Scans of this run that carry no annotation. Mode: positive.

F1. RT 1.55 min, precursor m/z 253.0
#1 140.7 (293)
#2 183.4 (279)
#3 195.4 (307)
#4 197.3 (293)
#5 197.4 (321)
#6 198.9 (1000)
#7 199.9 (595)
#8 216.9 (474)
#9 217.9 (302)
#10 224.5 (312)
#11 234.9 (484)
#12 236.9 (428)
#13 237.0 (344)
#14 252.9 (419)

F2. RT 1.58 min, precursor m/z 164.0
#1 84.3 (600)
#2 107.0 (486)
#3 116.0 (962)
#4 116.9 (314)
#5 119.1 (409)
#6 121.0 (467)
#7 122.0 (324)
#8 125.0 (1000)
#9 132.1 (562)
#10 134.0 (924)
#11 134.9 (400)
#12 138.9 (381)
#13 143.5 (409)
#14 152.9 (381)

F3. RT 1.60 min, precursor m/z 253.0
#1 149.0 (153)
#2 176.9 (151)
#3 179.9 (153)
#4 192.9 (191)
#5 198.9 (591)
#6 216.9 (626)
#7 222.9 (167)
#8 229.9 (185)
#9 232.9 (156)
#10 235.0 (1000)
#11 240.4 (156)
#12 248.8 (167)
#13 248.9 (156)
#14 253.0 (156)

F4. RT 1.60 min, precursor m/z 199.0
#1 55.7 (191)
#2 69.9 (203)
#3 77.2 (184)
#4 107.0 (188)
#5 116.9 (316)
#6 121.0 (191)
#7 122.9 (297)
#8 139.0 (184)
#9 141.0 (180)
#10 157.0 (1000)
#11 159.0 (309)
#12 164.9 (176)
#13 175.0 (340)
#14 176.0 (176)

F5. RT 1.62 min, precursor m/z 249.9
#1 82.2 (293)
#2 95.8 (317)
#3 156.4 (281)
#4 173.0 (359)
#5 175.0 (341)
#6 180.9 (521)
#7 191.9 (299)
#8 191.9 (311)
#9 198.9 (497)
#10 208.9 (287)
#11 216.9 (635)
#12 229.4 (335)
#13 230.5 (281)
#14 234.9 (1000)

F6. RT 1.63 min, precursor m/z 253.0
#1 56.7 (125)
#2 82.0 (128)
#3 157.0 (123)
#4 169.9 (154)
#5 180.9 (159)
#6 198.9 (506)
#7 199.9 (137)
#8 208.9 (130)
#9 213.9 (149)
#10 215.4 (164)
#11 216.9 (537)
#12 218.9 (202)
#13 235.0 (1000)
#14 236.0 (212)

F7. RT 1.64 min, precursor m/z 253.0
#1 86.4 (144)
#2 100.6 (133)
#3 134.9 (137)
#4 160.9 (149)
#5 180.9 (204)
#6 186.9 (142)
#7 193.0 (142)
#8 198.9 (856)
#9 208.9 (236)
#10 216.9 (609)
#11 217.9 (343)
#12 234.9 (1000)
#13 235.9 (220)
#14 253.0 (190)

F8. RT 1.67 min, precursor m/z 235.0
#1 105.0 (234)
#2 130.0 (207)
#3 141.2 (203)
#4 153.0 (198)
#5 155.3 (203)
#6 155.9 (273)
#7 167.0 (203)
#8 168.9 (260)
#9 172.9 (282)
#10 200.9 (291)
#11 213.9 (220)
#12 216.9 (225)
#13 216.9 (423)
#14 235.0 (1000)

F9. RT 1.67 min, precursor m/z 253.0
#1 119.5 (274)
#2 130.5 (292)
#3 134.9 (269)
#4 180.9 (594)
#5 198.9 (986)
#6 208.9 (311)
#7 216.9 (684)
#8 217.9 (316)
#9 218.0 (245)
#10 218.9 (302)
#11 221.9 (260)
#12 235.0 (1000)
#13 239.4 (264)
#14 253.0 (297)

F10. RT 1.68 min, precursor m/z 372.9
#1 110.1 (242)
#2 230.9 (312)
#3 251.9 (317)
#4 291.8 (242)
#5 291.9 (247)
#6 300.9 (296)
#7 329.9 (253)
#8 336.9 (290)
#9 338.9 (258)
#10 341.9 (253)
#11 343.9 (242)
#12 354.9 (1000)
#13 355.0 (253)
#14 356.9 (333)

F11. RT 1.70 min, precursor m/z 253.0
#1 121.0 (205)
#2 127.9 (155)
#3 150.9 (147)
#4 158.9 (157)
#5 171.4 (144)
#6 180.9 (150)
#7 198.9 (643)
#8 199.9 (181)
#9 208.9 (291)
#10 214.9 (144)
#11 216.9 (620)
#12 217.9 (239)
#13 234.9 (1000)
#14 237.0 (344)

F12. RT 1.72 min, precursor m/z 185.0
#1 89.0 (790)
#2 107.0 (663)
#3 116.0 (1000)
#4 116.9 (656)
#5 125.0 (542)
#6 134.0 (930)
#7 134.5 (764)
#8 136.9 (701)
#9 139.0 (796)
#10 143.0 (682)
#11 144.0 (599)
#12 145.5 (439)
#13 146.0 (592)
#14 157.0 (414)

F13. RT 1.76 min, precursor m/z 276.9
#1 55.6 (345)
#2 55.8 (331)
#3 86.8 (403)
#4 96.1 (388)
#5 113.2 (439)
#6 184.9 (417)
#7 195.2 (396)
#8 205.9 (345)
#9 218.9 (381)
#10 234.9 (1000)
#11 235.4 (338)
#12 242.9 (403)
#13 253.0 (353)
#14 272.9 (367)

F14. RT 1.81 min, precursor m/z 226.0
#1 116.9 (339)
#2 121.0 (417)
#3 133.1 (409)
#4 139.0 (1000)
#5 141.0 (365)
#6 149.0 (348)
#7 158.0 (391)
#8 159.0 (322)
#9 167.0 (443)
#10 168.0 (435)
#11 182.9 (348)
#12 185.0 (713)
#13 199.1 (356)
#14 200.9 (539)

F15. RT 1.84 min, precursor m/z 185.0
#1 58.7 (642)
#2 84.8 (613)
#3 98.0 (981)
#4 107.0 (1000)
#5 116.0 (830)
#6 120.9 (830)
#7 125.0 (509)
#8 125.5 (906)
#9 134.0 (576)
#10 134.5 (519)
#11 143.0 (1000)
#12 143.5 (519)
#13 159.0 (509)
#14 164.0 (547)

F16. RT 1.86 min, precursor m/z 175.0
#1 104.9 (266)
#2 116.9 (254)
#3 125.0 (299)
#4 125.5 (243)
#5 134.0 (260)
#6 134.9 (277)
#7 135.0 (277)
#8 139.0 (638)
#9 141.0 (418)
#10 155.0 (311)
#11 155.9 (299)
#12 157.0 (644)
#13 159.0 (333)
#14 175.0 (1000)

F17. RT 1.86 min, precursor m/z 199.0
#1 62.7 (256)
#2 107.0 (189)
#3 121.0 (701)
#4 122.9 (263)
#5 127.9 (182)
#6 134.9 (431)
#7 139.0 (299)
#8 140.0 (427)
#9 141.0 (359)
#10 157.0 (370)
#11 158.0 (189)
#12 175.0 (1000)
#13 178.0 (292)
#14 193.0 (192)

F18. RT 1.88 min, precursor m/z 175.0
#1 65.7 (212)
#2 107.5 (216)
#3 123.0 (242)
#4 125.0 (212)
#5 127.9 (260)
#6 134.0 (381)
#7 138.9 (385)
#8 143.0 (511)
#9 148.9 (212)
#10 157.0 (1000)
#11 159.0 (394)
#12 164.0 (255)
#13 171.0 (342)
#14 175.0 (364)

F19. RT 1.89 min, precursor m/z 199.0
#1 66.0 (258)
#2 108.8 (258)
#3 115.1 (263)
#4 130.0 (263)
#5 134.9 (389)
#6 139.0 (1000)
#7 139.0 (268)
#8 141.0 (465)
#9 141.0 (293)
#10 156.9 (263)
#11 157.0 (793)
#12 160.3 (263)
#13 175.0 (727)
#14 177.0 (409)

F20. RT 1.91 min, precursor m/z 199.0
#1 56.7 (209)
#2 92.7 (221)
#3 93.4 (209)
#4 121.0 (340)
#5 137.1 (238)
#6 139.0 (688)
#7 141.0 (356)
#8 151.5 (279)
#9 157.0 (717)
#10 157.0 (217)
#11 158.0 (234)
#12 160.9 (213)
#13 164.0 (246)
#14 175.0 (1000)

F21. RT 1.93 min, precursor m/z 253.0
#1 99.8 (216)
#2 121.0 (182)
#3 125.0 (219)
#4 165.9 (197)
#5 175.0 (190)
#6 180.9 (346)
#7 194.9 (212)
#8 198.9 (1000)
#9 199.9 (372)
#10 209.0 (201)
#11 216.9 (625)
#12 234.9 (911)
#13 235.0 (301)
#14 236.9 (301)

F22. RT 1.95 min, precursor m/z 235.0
#1 140.0 (308)
#2 140.9 (299)
#3 166.9 (269)
#4 168.9 (264)
#5 190.9 (264)
#6 193.5 (249)
#7 196.0 (289)
#8 198.8 (338)
#9 208.4 (254)
#10 208.9 (488)
#11 214.9 (259)
#12 216.9 (303)
#13 219.9 (308)
#14 234.9 (1000)

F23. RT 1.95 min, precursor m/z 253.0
#1 148.5 (210)
#2 160.9 (172)
#3 185.9 (168)
#4 198.9 (1000)
#5 199.0 (181)
#6 199.9 (207)
#7 206.9 (194)
#8 214.1 (172)
#9 216.9 (667)
#10 219.6 (172)
#11 235.0 (877)
#12 235.9 (220)
#13 236.9 (314)
#14 253.0 (466)

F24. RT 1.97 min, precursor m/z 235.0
#1 85.6 (195)
#2 106.7 (203)
#3 121.0 (314)
#4 132.9 (230)
#5 156.0 (272)
#6 157.0 (222)
#7 166.9 (207)
#8 178.9 (303)
#9 186.9 (375)
#10 192.0 (215)
#11 198.9 (303)
#12 200.9 (544)
#13 208.9 (291)
#14 234.9 (1000)

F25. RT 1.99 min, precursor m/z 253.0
#1 165.9 (245)
#2 176.9 (237)
#3 196.9 (237)
#4 198.9 (1000)
#5 200.9 (394)
#6 208.9 (403)
#7 209.0 (224)
#8 214.9 (249)
#9 216.9 (241)
#10 216.9 (257)
#11 217.9 (374)
#12 232.9 (257)
#13 234.9 (789)
#14 235.9 (481)

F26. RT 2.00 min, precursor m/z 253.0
#1 117.9 (264)
#2 164.0 (245)
#3 175.0 (250)
#4 186.9 (278)
#5 196.9 (278)
#6 197.9 (264)
#7 198.9 (1000)
#8 201.9 (297)
#9 216.9 (868)
#10 217.9 (264)
#11 233.0 (274)
#12 234.9 (991)
#13 236.9 (420)
#14 253.0 (387)

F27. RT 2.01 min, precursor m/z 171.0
#1 50.4 (515)
#2 72.6 (525)
#3 98.0 (545)
#4 111.0 (434)
#5 116.9 (727)
#6 118.0 (485)
#7 134.0 (1000)
#8 134.9 (778)
#9 135.0 (576)
#10 143.0 (677)
#11 149.5 (485)
#12 152.9 (667)
#13 154.0 (535)
#14 171.0 (444)

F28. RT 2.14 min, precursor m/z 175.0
#1 69.9 (234)
#2 76.1 (195)
#3 85.4 (238)
#4 88.5 (216)
#5 114.0 (203)
#6 116.9 (312)
#7 117.0 (208)
#8 121.0 (199)
#9 125.0 (208)
#10 126.1 (255)
#11 139.0 (554)
#12 157.0 (420)
#13 159.0 (450)
#14 175.0 (1000)

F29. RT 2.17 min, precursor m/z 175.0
#1 86.6 (400)
#2 110.6 (364)
#3 118.0 (428)
#4 125.0 (414)
#5 139.0 (872)
#6 141.0 (643)
#7 145.0 (500)
#8 157.0 (500)
#9 158.0 (386)
#10 158.0 (393)
#11 164.0 (421)
#12 165.0 (479)
#13 171.0 (414)
#14 175.0 (1000)

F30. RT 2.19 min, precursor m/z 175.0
#1 76.8 (244)
#2 85.2 (220)
#3 87.8 (240)
#4 108.7 (232)
#5 116.9 (217)
#6 121.0 (331)
#7 123.0 (213)
#8 125.0 (276)
#9 127.9 (220)
#10 138.5 (287)
#11 138.9 (666)
#12 141.0 (346)
#13 147.6 (240)
#14 157.0 (1000)

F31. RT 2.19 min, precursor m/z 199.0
#1 115.5 (217)
#2 120.9 (199)
#3 122.3 (179)
#4 122.9 (189)
#5 129.9 (206)
#6 137.3 (175)
#7 139.0 (629)
#8 157.0 (247)
#9 159.0 (406)
#10 163.0 (196)
#11 174.4 (179)
#12 175.0 (1000)
#13 176.0 (203)
#14 177.0 (368)

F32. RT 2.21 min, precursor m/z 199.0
#1 108.1 (149)
#2 116.9 (129)
#3 121.0 (227)
#4 121.0 (134)
#5 122.9 (122)
#6 134.9 (212)
#7 139.0 (375)
#8 141.0 (332)
#9 155.0 (141)
#10 157.0 (215)
#11 158.0 (141)
#12 159.0 (229)
#13 175.0 (1000)
#14 177.0 (388)

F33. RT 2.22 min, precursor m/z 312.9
#1 174.9 (258)
#2 175.8 (269)
#3 210.9 (258)
#4 227.1 (291)
#5 227.9 (275)
#6 234.9 (253)
#7 242.5 (308)
#8 258.9 (967)
#9 269.9 (253)
#10 276.9 (1000)
#11 277.0 (258)
#12 277.9 (264)
#13 294.9 (571)
#14 312.9 (253)

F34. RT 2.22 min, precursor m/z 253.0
#1 83.3 (168)
#2 102.6 (142)
#3 110.1 (176)
#4 180.9 (207)
#5 185.9 (151)
#6 192.9 (179)
#7 198.9 (938)
#8 199.9 (159)
#9 208.9 (204)
#10 216.9 (570)
#11 235.0 (1000)
#12 235.0 (162)
#13 236.0 (243)
#14 253.0 (201)

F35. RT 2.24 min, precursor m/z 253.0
#1 125.9 (194)
#2 166.9 (186)
#3 178.2 (204)
#4 180.9 (323)
#5 195.9 (194)
#6 198.9 (498)
#7 199.9 (226)
#8 212.9 (201)
#9 216.9 (412)
#10 231.1 (201)
#11 234.9 (1000)
#12 235.9 (194)
#13 237.0 (312)
#14 253.0 (509)

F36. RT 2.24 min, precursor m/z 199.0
#1 66.6 (262)
#2 77.3 (233)
#3 116.9 (196)
#4 118.9 (188)
#5 121.0 (213)
#6 122.9 (567)
#7 126.3 (229)
#8 134.9 (400)
#9 139.0 (358)
#10 139.9 (213)
#11 141.0 (221)
#12 157.0 (1000)
#13 158.0 (192)
#14 175.1 (217)

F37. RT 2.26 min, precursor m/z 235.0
#1 58.9 (199)
#2 105.0 (170)
#3 112.9 (151)
#4 116.9 (154)
#5 134.1 (160)
#6 160.9 (163)
#7 160.9 (157)
#8 165.9 (151)
#9 178.9 (282)
#10 179.4 (167)
#11 198.9 (1000)
#12 199.9 (157)
#13 235.0 (1000)
#14 235.0 (215)

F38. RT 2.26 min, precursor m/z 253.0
#1 48.2 (173)
#2 57.7 (196)
#3 125.0 (176)
#4 155.0 (186)
#5 171.0 (218)
#6 180.9 (474)
#7 198.9 (667)
#8 200.9 (375)
#9 208.9 (292)
#10 209.9 (183)
#11 216.9 (766)
#12 218.9 (176)
#13 234.9 (1000)
#14 235.1 (170)

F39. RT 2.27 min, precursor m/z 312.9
#1 143.4 (208)
#2 144.4 (225)
#3 158.9 (216)
#4 191.4 (275)
#5 213.4 (233)
#6 246.6 (225)
#7 258.9 (369)
#8 263.9 (212)
#9 276.9 (407)
#10 278.9 (326)
#11 291.4 (267)
#12 294.9 (1000)
#13 297.9 (220)
#14 312.9 (242)

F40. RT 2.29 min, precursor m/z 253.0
#1 82.6 (194)
#2 84.4 (208)
#3 121.0 (204)
#4 139.0 (391)
#5 175.0 (194)
#6 180.9 (387)
#7 198.9 (1000)
#8 200.9 (215)
#9 216.9 (764)
#10 234.9 (905)
#11 235.9 (289)
#12 236.9 (356)
#13 238.9 (194)
#14 252.9 (408)

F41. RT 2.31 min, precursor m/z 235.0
#1 65.9 (413)
#2 151.2 (399)
#3 160.2 (392)
#4 168.9 (385)
#5 168.9 (573)
#6 180.9 (804)
#7 182.9 (392)
#8 184.5 (378)
#9 198.9 (888)
#10 200.9 (888)
#11 208.9 (399)
#12 216.9 (881)
#13 218.9 (413)
#14 234.9 (1000)

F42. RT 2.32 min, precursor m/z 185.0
#1 98.0 (294)
#2 98.9 (204)
#3 107.0 (204)
#4 116.0 (334)
#5 116.5 (247)
#6 118.9 (244)
#7 125.0 (786)
#8 134.0 (1000)
#9 134.9 (316)
#10 135.0 (207)
#11 139.0 (255)
#12 143.0 (585)
#13 159.0 (189)
#14 175.0 (204)

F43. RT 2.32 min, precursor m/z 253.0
#1 139.0 (151)
#2 165.5 (146)
#3 165.9 (140)
#4 180.9 (174)
#5 184.9 (165)
#6 198.9 (1000)
#7 199.4 (157)
#8 201.9 (143)
#9 201.9 (174)
#10 216.9 (597)
#11 217.9 (151)
#12 234.9 (908)
#13 236.9 (238)
#14 253.0 (316)

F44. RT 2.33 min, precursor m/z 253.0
#1 134.2 (132)
#2 155.5 (156)
#3 164.0 (151)
#4 189.0 (164)
#5 198.9 (614)
#6 201.9 (177)
#7 213.9 (146)
#8 216.2 (138)
#9 216.9 (365)
#10 222.4 (159)
#11 234.9 (1000)
#12 240.9 (140)
#13 252.9 (182)
#14 253.0 (159)

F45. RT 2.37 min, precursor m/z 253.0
#1 175.0 (238)
#2 180.9 (260)
#3 182.9 (229)
#4 192.9 (247)
#5 198.9 (1000)
#6 199.9 (414)
#7 208.9 (366)
#8 216.9 (987)
#9 218.9 (264)
#10 234.9 (991)
#11 235.0 (317)
#12 235.9 (427)
#13 250.9 (242)
#14 252.9 (410)

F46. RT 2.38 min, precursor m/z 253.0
#1 120.4 (194)
#2 143.5 (191)
#3 167.9 (223)
#4 180.9 (198)
#5 194.9 (194)
#6 198.9 (1000)
#7 208.9 (234)
#8 216.9 (342)
#9 216.9 (248)
#10 234.9 (914)
#11 235.0 (205)
#12 235.9 (313)
#13 236.9 (223)
#14 253.0 (234)

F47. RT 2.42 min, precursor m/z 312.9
#1 56.3 (297)
#2 62.7 (254)
#3 206.4 (265)
#4 215.9 (313)
#5 228.3 (238)
#6 238.5 (243)
#7 258.9 (422)
#8 274.9 (232)
#9 276.9 (1000)
#10 290.9 (249)
#11 294.9 (768)
#12 295.9 (265)
#13 301.9 (308)
#14 312.9 (454)

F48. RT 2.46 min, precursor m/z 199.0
#1 101.0 (339)
#2 121.0 (352)
#3 123.0 (291)
#4 131.0 (321)
#5 139.0 (945)
#6 139.9 (315)
#7 141.0 (321)
#8 151.0 (400)
#9 157.0 (727)
#10 171.0 (352)
#11 175.0 (1000)
#12 175.0 (285)
#13 176.0 (406)
#14 177.0 (321)

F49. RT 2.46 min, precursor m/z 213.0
#1 98.0 (341)
#2 107.0 (850)
#3 116.0 (1000)
#4 125.0 (428)
#5 126.0 (306)
#6 127.9 (358)
#7 133.9 (318)
#8 134.0 (746)
#9 134.9 (324)
#10 137.9 (353)
#11 143.0 (566)
#12 151.9 (306)
#13 155.0 (370)
#14 165.0 (306)

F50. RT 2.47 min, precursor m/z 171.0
#1 78.9 (279)
#2 83.5 (346)
#3 116.9 (414)
#4 117.9 (183)
#5 118.9 (500)
#6 125.0 (539)
#7 134.0 (519)
#8 134.9 (1000)
#9 153.0 (461)
#10 154.0 (471)
#11 158.0 (615)
#12 171.0 (336)

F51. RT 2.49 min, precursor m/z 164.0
#1 61.6 (306)
#2 89.0 (502)
#3 98.0 (466)
#4 107.0 (249)
#5 116.0 (306)
#6 121.8 (254)
#7 125.0 (233)
#8 126.0 (249)
#9 134.0 (1000)
#10 134.9 (228)
#11 143.0 (430)
#12 145.9 (218)
#13 155.0 (259)
#14 157.0 (290)

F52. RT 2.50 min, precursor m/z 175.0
#1 89.0 (344)
#2 102.9 (331)
#3 107.0 (305)
#4 125.0 (409)
#5 132.0 (338)
#6 134.0 (416)
#7 134.9 (390)
#8 136.9 (325)
#9 137.9 (299)
#10 139.0 (1000)
#11 141.0 (520)
#12 154.9 (325)
#13 157.0 (818)
#14 158.0 (338)

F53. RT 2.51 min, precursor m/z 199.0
#1 69.1 (353)
#2 99.4 (390)
#3 116.0 (397)
#4 121.0 (904)
#5 122.0 (360)
#6 125.2 (375)
#7 132.0 (368)
#8 134.9 (441)
#9 139.0 (559)
#10 141.0 (721)
#11 157.0 (1000)
#12 159.0 (603)
#13 175.0 (706)
#14 176.0 (397)

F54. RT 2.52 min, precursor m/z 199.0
#1 67.5 (284)
#2 73.5 (244)
#3 78.3 (264)
#4 103.3 (239)
#5 115.9 (244)
#6 116.9 (284)
#7 120.9 (254)
#8 125.0 (381)
#9 139.0 (371)
#10 157.0 (650)
#11 158.0 (411)
#12 159.0 (467)
#13 160.0 (259)
#14 175.0 (1000)

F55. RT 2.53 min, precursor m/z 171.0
#1 63.8 (699)
#2 89.0 (645)
#3 98.0 (419)
#4 107.0 (430)
#5 116.0 (613)
#6 116.9 (1000)
#7 118.9 (505)
#8 120.9 (419)
#9 121.6 (409)
#10 134.9 (764)
#11 136.6 (430)
#12 138.9 (484)
#13 152.9 (602)
#14 171.0 (613)

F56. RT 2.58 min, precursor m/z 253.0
#1 109.1 (315)
#2 139.0 (351)
#3 158.0 (333)
#4 176.4 (339)
#5 180.9 (423)
#6 198.9 (1000)
#7 200.9 (542)
#8 214.9 (363)
#9 216.9 (649)
#10 217.9 (322)
#11 230.9 (333)
#12 234.9 (964)
#13 236.9 (595)
#14 252.9 (357)

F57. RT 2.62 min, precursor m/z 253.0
#1 132.9 (248)
#2 158.9 (221)
#3 175.0 (234)
#4 180.9 (367)
#5 190.1 (217)
#6 198.9 (726)
#7 200.0 (208)
#8 208.9 (350)
#9 212.9 (239)
#10 216.9 (1000)
#11 234.9 (974)
#12 235.9 (230)
#13 236.0 (288)
#14 253.0 (292)

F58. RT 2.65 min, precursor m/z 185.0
#1 69.3 (352)
#2 98.0 (370)
#3 105.0 (339)
#4 116.0 (370)
#5 116.5 (364)
#6 118.0 (339)
#7 119.2 (418)
#8 125.0 (394)
#9 125.5 (333)
#10 134.0 (1000)
#11 143.0 (461)
#12 144.0 (467)
#13 157.0 (491)
#14 170.0 (339)

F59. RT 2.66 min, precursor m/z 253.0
#1 108.2 (204)
#2 135.0 (225)
#3 174.0 (221)
#4 179.7 (200)
#5 180.9 (211)
#6 198.9 (821)
#7 199.4 (236)
#8 200.6 (243)
#9 208.9 (396)
#10 216.9 (1000)
#11 234.9 (486)
#12 237.0 (443)
#13 238.9 (225)
#14 253.0 (271)

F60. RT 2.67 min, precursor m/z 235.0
#1 118.6 (349)
#2 136.5 (254)
#3 139.0 (392)
#4 158.9 (392)
#5 180.9 (281)
#6 181.9 (275)
#7 185.0 (296)
#8 188.4 (365)
#9 195.9 (275)
#10 198.9 (836)
#11 198.9 (328)
#12 213.9 (281)
#13 216.9 (582)
#14 235.0 (1000)

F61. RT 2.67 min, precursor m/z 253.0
#1 51.4 (243)
#2 78.5 (174)
#3 118.7 (181)
#4 122.4 (174)
#5 152.3 (188)
#6 194.9 (184)
#7 198.9 (882)
#8 199.9 (177)
#9 199.9 (181)
#10 216.9 (583)
#11 234.9 (1000)
#12 236.9 (188)
#13 238.9 (181)
#14 253.0 (264)

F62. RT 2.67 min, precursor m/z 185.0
#1 84.4 (256)
#2 89.0 (531)
#3 98.0 (417)
#4 98.5 (256)
#5 107.0 (455)
#6 116.0 (730)
#7 116.9 (261)
#8 125.0 (284)
#9 126.0 (303)
#10 134.0 (1000)
#11 134.5 (275)
#12 134.9 (256)
#13 138.0 (251)
#14 143.0 (294)

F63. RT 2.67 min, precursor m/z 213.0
#1 89.0 (297)
#2 107.0 (771)
#3 112.5 (292)
#4 116.0 (516)
#5 125.0 (448)
#6 134.0 (1000)
#7 134.0 (312)
#8 134.9 (260)
#9 137.0 (318)
#10 143.0 (547)
#11 165.0 (281)
#12 170.1 (323)
#13 173.0 (339)
#14 186.9 (266)

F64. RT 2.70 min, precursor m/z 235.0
#1 130.9 (379)
#2 132.9 (419)
#3 142.8 (387)
#4 148.9 (444)
#5 150.9 (427)
#6 171.1 (444)
#7 174.9 (371)
#8 180.9 (387)
#9 191.9 (403)
#10 198.9 (516)
#11 199.9 (436)
#12 216.9 (726)
#13 217.9 (452)
#14 235.0 (1000)

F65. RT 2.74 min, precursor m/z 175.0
#1 85.0 (228)
#2 107.0 (210)
#3 109.1 (254)
#4 115.0 (237)
#5 116.0 (237)
#6 117.0 (277)
#7 120.2 (228)
#8 122.9 (228)
#9 134.0 (312)
#10 138.9 (464)
#11 157.0 (1000)
#12 159.0 (241)
#13 166.0 (250)
#14 175.0 (710)

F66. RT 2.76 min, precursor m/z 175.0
#1 116.0 (338)
#2 120.9 (365)
#3 124.0 (344)
#4 134.0 (399)
#5 134.9 (311)
#6 136.0 (304)
#7 139.0 (993)
#8 139.0 (318)
#9 141.0 (311)
#10 143.0 (284)
#11 151.7 (297)
#12 157.0 (1000)
#13 158.0 (351)
#14 175.0 (919)

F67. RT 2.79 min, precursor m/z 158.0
#1 89.0 (413)
#2 98.0 (639)
#3 98.5 (329)
#4 107.0 (355)
#5 107.5 (355)
#6 116.0 (258)
#7 116.5 (335)
#8 117.0 (303)
#9 122.0 (303)
#10 131.5 (361)
#11 134.0 (1000)
#12 143.0 (677)
#13 145.4 (342)
#14 153.0 (290)

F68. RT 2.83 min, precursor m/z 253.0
#1 53.9 (237)
#2 137.0 (221)
#3 148.7 (253)
#4 165.9 (217)
#5 166.9 (209)
#6 198.9 (683)
#7 199.9 (205)
#8 200.9 (285)
#9 216.9 (707)
#10 231.4 (237)
#11 234.9 (1000)
#12 235.9 (321)
#13 236.9 (357)
#14 252.9 (317)

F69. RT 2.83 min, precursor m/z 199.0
#1 109.1 (194)
#2 116.9 (231)
#3 121.0 (653)
#4 122.9 (344)
#5 134.9 (520)
#6 139.0 (696)
#7 139.9 (188)
#8 141.0 (254)
#9 157.0 (494)
#10 159.0 (197)
#11 175.0 (1000)
#12 176.0 (208)
#13 177.0 (561)
#14 193.0 (251)

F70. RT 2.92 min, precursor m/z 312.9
#1 134.9 (270)
#2 181.9 (254)
#3 224.9 (337)
#4 253.0 (259)
#5 258.9 (404)
#6 264.9 (311)
#7 276.9 (1000)
#8 277.9 (311)
#9 279.9 (264)
#10 286.9 (254)
#11 294.9 (378)
#12 296.9 (306)
#13 299.9 (295)
#14 313.0 (301)

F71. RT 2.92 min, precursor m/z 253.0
#1 51.8 (210)
#2 88.0 (226)
#3 173.0 (222)
#4 182.5 (202)
#5 185.4 (214)
#6 186.4 (222)
#7 198.9 (444)
#8 200.9 (486)
#9 210.0 (237)
#10 216.9 (825)
#11 218.9 (300)
#12 235.0 (1000)
#13 236.9 (280)
#14 253.0 (587)

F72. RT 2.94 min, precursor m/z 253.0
#1 77.0 (254)
#2 110.2 (254)
#3 177.9 (290)
#4 180.9 (492)
#5 198.9 (617)
#6 199.9 (425)
#7 210.0 (326)
#8 212.9 (311)
#9 216.9 (1000)
#10 233.4 (254)
#11 234.9 (901)
#12 249.0 (342)
#13 252.6 (306)
#14 253.0 (352)

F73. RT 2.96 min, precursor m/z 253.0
#1 121.5 (169)
#2 167.9 (166)
#3 175.8 (172)
#4 180.9 (215)
#5 194.9 (182)
#6 197.4 (169)
#7 198.9 (366)
#8 200.9 (283)
#9 216.9 (409)
#10 219.9 (169)
#11 233.9 (172)
#12 235.0 (1000)
#13 236.9 (357)
#14 252.9 (366)

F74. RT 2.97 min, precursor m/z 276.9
#1 134.9 (1000)
#2 153.9 (347)
#3 162.9 (313)
#4 173.0 (347)
#5 187.9 (354)
#6 189.9 (361)
#7 194.0 (381)
#8 198.9 (599)
#9 200.9 (415)
#10 208.8 (361)
#11 216.9 (463)
#12 226.4 (326)
#13 235.0 (687)
#14 252.4 (333)

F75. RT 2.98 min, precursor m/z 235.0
#1 52.2 (294)
#2 80.4 (318)
#3 134.9 (288)
#4 156.0 (312)
#5 158.9 (300)
#6 159.0 (371)
#7 168.9 (653)
#8 177.4 (294)
#9 178.9 (353)
#10 180.9 (594)
#11 182.9 (323)
#12 198.9 (1000)
#13 216.9 (694)
#14 234.9 (835)

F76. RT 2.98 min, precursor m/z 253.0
#1 98.5 (220)
#2 155.6 (213)
#3 161.7 (217)
#4 176.9 (189)
#5 180.9 (301)
#6 182.9 (185)
#7 183.9 (283)
#8 198.9 (461)
#9 204.4 (185)
#10 216.9 (416)
#11 230.9 (192)
#12 235.0 (1000)
#13 253.0 (241)
#14 253.0 (196)

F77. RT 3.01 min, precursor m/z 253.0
#1 126.8 (193)
#2 156.5 (223)
#3 166.9 (219)
#4 171.0 (216)
#5 180.9 (476)
#6 182.9 (219)
#7 198.9 (535)
#8 199.3 (193)
#9 205.9 (257)
#10 208.9 (186)
#11 216.9 (1000)
#12 235.0 (721)
#13 236.9 (394)
#14 252.9 (312)

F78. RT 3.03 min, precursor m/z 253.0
#1 116.9 (164)
#2 180.9 (244)
#3 198.9 (729)
#4 200.9 (197)
#5 203.9 (181)
#6 208.9 (237)
#7 216.9 (1000)
#8 217.8 (164)
#9 235.0 (953)
#10 236.0 (207)
#11 237.0 (201)
#12 239.9 (241)
#13 249.0 (187)
#14 253.0 (261)

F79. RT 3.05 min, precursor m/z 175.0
#1 72.6 (374)
#2 107.0 (328)
#3 108.0 (321)
#4 118.9 (473)
#5 121.0 (412)
#6 123.0 (336)
#7 134.5 (405)
#8 139.0 (740)
#9 140.0 (336)
#10 141.0 (679)
#11 152.8 (458)
#12 157.0 (595)
#13 159.0 (458)
#14 175.0 (1000)

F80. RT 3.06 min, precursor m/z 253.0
#1 102.9 (230)
#2 110.5 (270)
#3 117.1 (284)
#4 130.1 (221)
#5 132.0 (270)
#6 163.6 (279)
#7 168.9 (235)
#8 198.9 (912)
#9 199.9 (245)
#10 200.9 (539)
#11 216.9 (544)
#12 222.9 (235)
#13 234.9 (1000)
#14 236.0 (260)

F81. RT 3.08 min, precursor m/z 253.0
#1 154.9 (303)
#2 159.1 (208)
#3 168.9 (201)
#4 180.9 (190)
#5 186.4 (223)
#6 194.9 (223)
#7 196.9 (197)
#8 198.9 (978)
#9 200.9 (204)
#10 208.9 (336)
#11 212.9 (204)
#12 216.9 (759)
#13 234.9 (1000)
#14 253.0 (226)

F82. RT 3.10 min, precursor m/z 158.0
#1 89.0 (301)
#2 98.0 (669)
#3 105.0 (288)
#4 107.0 (288)
#5 108.0 (307)
#6 112.0 (294)
#7 116.0 (1000)
#8 125.0 (479)
#9 134.0 (534)
#10 134.5 (350)
#11 135.0 (368)
#12 143.0 (626)
#13 153.0 (294)
#14 155.4 (368)

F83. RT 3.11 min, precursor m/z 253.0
#1 139.0 (169)
#2 179.6 (189)
#3 180.9 (287)
#4 198.4 (195)
#5 198.9 (437)
#6 199.9 (234)
#7 216.9 (489)
#8 221.9 (192)
#9 232.9 (173)
#10 235.0 (1000)
#11 247.9 (205)
#12 249.9 (182)
#13 252.9 (381)
#14 253.0 (225)

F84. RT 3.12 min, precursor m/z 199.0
#1 65.7 (260)
#2 77.9 (278)
#3 107.0 (260)
#4 123.0 (410)
#5 139.0 (1000)
#6 139.0 (278)
#7 140.0 (392)
#8 141.0 (357)
#9 152.9 (282)
#10 157.0 (669)
#11 159.0 (375)
#12 175.0 (639)
#13 177.0 (286)
#14 191.9 (396)

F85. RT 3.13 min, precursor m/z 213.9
#1 107.0 (566)
#2 108.0 (272)
#3 116.0 (335)
#4 116.9 (266)
#5 125.0 (1000)
#6 134.0 (353)
#7 135.0 (289)
#8 138.9 (283)
#9 140.9 (266)
#10 143.0 (301)
#11 154.0 (370)
#12 175.0 (318)
#13 191.9 (277)
#14 196.9 (318)

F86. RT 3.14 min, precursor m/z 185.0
#1 74.5 (319)
#2 88.9 (253)
#3 89.5 (249)
#4 98.0 (240)
#5 107.0 (428)
#6 125.0 (860)
#7 125.5 (253)
#8 127.9 (380)
#9 129.5 (284)
#10 129.9 (284)
#11 134.0 (1000)
#12 134.5 (476)
#13 143.0 (271)
#14 175.0 (258)

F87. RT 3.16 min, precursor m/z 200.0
#1 68.9 (367)
#2 78.5 (314)
#3 83.2 (325)
#4 85.3 (308)
#5 107.1 (308)
#6 113.0 (361)
#7 122.9 (515)
#8 139.0 (911)
#9 141.0 (716)
#10 157.0 (1000)
#11 159.0 (420)
#12 161.0 (586)
#13 168.0 (320)
#14 175.0 (822)

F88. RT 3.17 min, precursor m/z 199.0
#1 81.2 (234)
#2 116.9 (403)
#3 121.0 (303)
#4 122.9 (244)
#5 139.0 (1000)
#6 140.0 (343)
#7 141.0 (269)
#8 157.0 (403)
#9 158.0 (234)
#10 164.0 (299)
#11 171.0 (244)
#12 175.0 (483)
#13 176.0 (284)
#14 177.0 (244)

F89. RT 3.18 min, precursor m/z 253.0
#1 121.0 (339)
#2 130.9 (244)
#3 131.1 (239)
#4 180.9 (339)
#5 185.9 (244)
#6 198.9 (1000)
#7 201.9 (261)
#8 208.9 (417)
#9 216.9 (835)
#10 217.9 (469)
#11 222.9 (278)
#12 234.9 (896)
#13 237.0 (278)
#14 240.4 (430)

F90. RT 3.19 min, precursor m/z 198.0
#1 72.0 (264)
#2 77.1 (273)
#3 116.9 (298)
#4 116.9 (628)
#5 121.0 (566)
#6 125.9 (289)
#7 134.9 (256)
#8 139.0 (669)
#9 141.0 (413)
#10 153.0 (376)
#11 157.0 (508)
#12 168.9 (269)
#13 175.0 (1000)
#14 177.0 (347)

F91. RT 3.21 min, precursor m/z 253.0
#1 48.7 (219)
#2 68.1 (196)
#3 88.9 (215)
#4 136.9 (211)
#5 165.1 (204)
#6 180.9 (332)
#7 183.9 (200)
#8 198.9 (1000)
#9 199.9 (226)
#10 216.9 (675)
#11 219.9 (234)
#12 224.9 (223)
#13 235.0 (812)
#14 239.9 (249)

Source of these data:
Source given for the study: Actinomyces
Acquired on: maXis
Dataset: ICBG Stuffs Upload
